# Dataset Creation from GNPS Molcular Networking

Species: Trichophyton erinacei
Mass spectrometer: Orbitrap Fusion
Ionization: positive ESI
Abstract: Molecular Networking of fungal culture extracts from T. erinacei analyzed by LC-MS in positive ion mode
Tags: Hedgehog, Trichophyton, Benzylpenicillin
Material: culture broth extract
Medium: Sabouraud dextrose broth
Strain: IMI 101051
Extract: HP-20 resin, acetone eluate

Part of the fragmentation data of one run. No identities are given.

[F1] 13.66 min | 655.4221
```text
636.245=100
637.247=78
626.259=57
638.231=40
611.177=36
627.198=33
618.220=25
609.259=24
606.126=23
371.335=22
507.239=22
523.056=22
608.158=21
633.309=19
594.256=18
628.217=18
619.179=17
610.251=17
419.248=16
569.247=16
459.214=15
541.136=15
542.270=15
375.258=15
470.193=14
624.270=14
524.366=14
557.565=14
```

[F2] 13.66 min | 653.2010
```text
635.239=100
634.258=81
636.321=46
617.216=20
624.259=20
539.167=18
626.277=16
625.267=16
606.146=15
607.321=15
616.255=15
540.126=14
521.189=13
509.312=12
610.172=12
524.160=12
578.132=11
493.172=10
618.269=9
608.146=9
609.193=9
541.135=9
520.256=9
592.289=8
408.235=8
438.221=8
623.199=8
525.232=8
```

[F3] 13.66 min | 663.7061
```text
655.327=100
654.130=19
469.665=18
524.254=16
641.698=15
221.230=15
533.297=14
611.250=13
563.085=12
619.629=10
645.127=9
625.287=9
197.117=9
633.268=9
526.418=8
476.178=8
609.669=8
639.391=8
636.800=8
618.278=8
635.790=8
459.004=7
522.686=6
631.977=6
604.625=6
621.412=6
608.174=6
375.201=5
```

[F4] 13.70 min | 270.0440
```text
152.050=100
242.071=69
241.081=12
242.997=12
124.004=8
213.055=7
153.029=7
214.080=6
224.068=6
251.981=5
252.988=5
196.056=4
118.044=3
```

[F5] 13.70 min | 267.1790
```text
249.142=100
223.119=79
152.050=51
239.127=51
242.053=45
224.138=30
221.088=21
207.125=21
238.117=19
250.090=19
240.132=17
211.068=13
220.155=11
225.037=11
241.159=8
208.140=8
248.141=7
196.082=6
169.011=6
226.100=6
252.110=6
251.170=5
231.116=5
203.176=5
198.153=4
243.017=4
168.002=3
155.075=3
```

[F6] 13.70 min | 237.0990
```text
168.017=100
191.165=97
209.189=48
219.113=37
220.047=18
185.982=17
168.928=14
210.139=14
190.209=13
181.139=10
166.059=8
124.089=7
195.036=5
194.095=5
110.130=4
182.145=4
192.072=4
137.065=4
126.038=4
123.056=3
```

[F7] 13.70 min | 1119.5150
```text
739.328=100
740.305=16
761.331=15
438.239=8
381.215=8
818.400=7
569.240=5
353.173=5
762.325=4
```

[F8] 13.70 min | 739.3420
```text
438.249=100
569.287=84
302.201=68
353.221=45
410.234=31
381.172=30
439.139=21
551.234=21
359.122=19
570.252=16
626.283=12
721.289=11
420.214=11
268.131=9
382.117=7
303.133=7
354.193=6
411.175=5
552.280=5
392.255=5
482.240=5
360.078=4
365.307=4
664.400=4
421.212=4
533.277=4
722.344=4
440.068=4
```

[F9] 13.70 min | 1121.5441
```text
740.305=100
739.311=51
762.438=22
819.382=13
761.366=11
381.190=10
438.197=7
1102.559=7
741.018=6
818.466=4
439.200=4
570.207=4
551.206=4
382.111=4
734.320=4
569.285=3
```

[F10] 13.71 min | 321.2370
```text
162.104=100
303.174=67
275.180=42
144.083=17
257.115=13
304.093=11
163.075=9
134.091=9
276.190=7
293.164=6
174.127=6
285.133=4
105.077=3
```

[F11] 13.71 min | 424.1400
```text
376.142=100
406.121=36
396.176=25
377.098=20
405.221=15
309.088=8
407.157=7
291.126=5
378.049=4
397.092=4
395.150=3
```

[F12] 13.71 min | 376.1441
```text
279.079=100
261.068=82
280.041=24
262.070=18
330.122=13
233.043=8
331.050=4
```
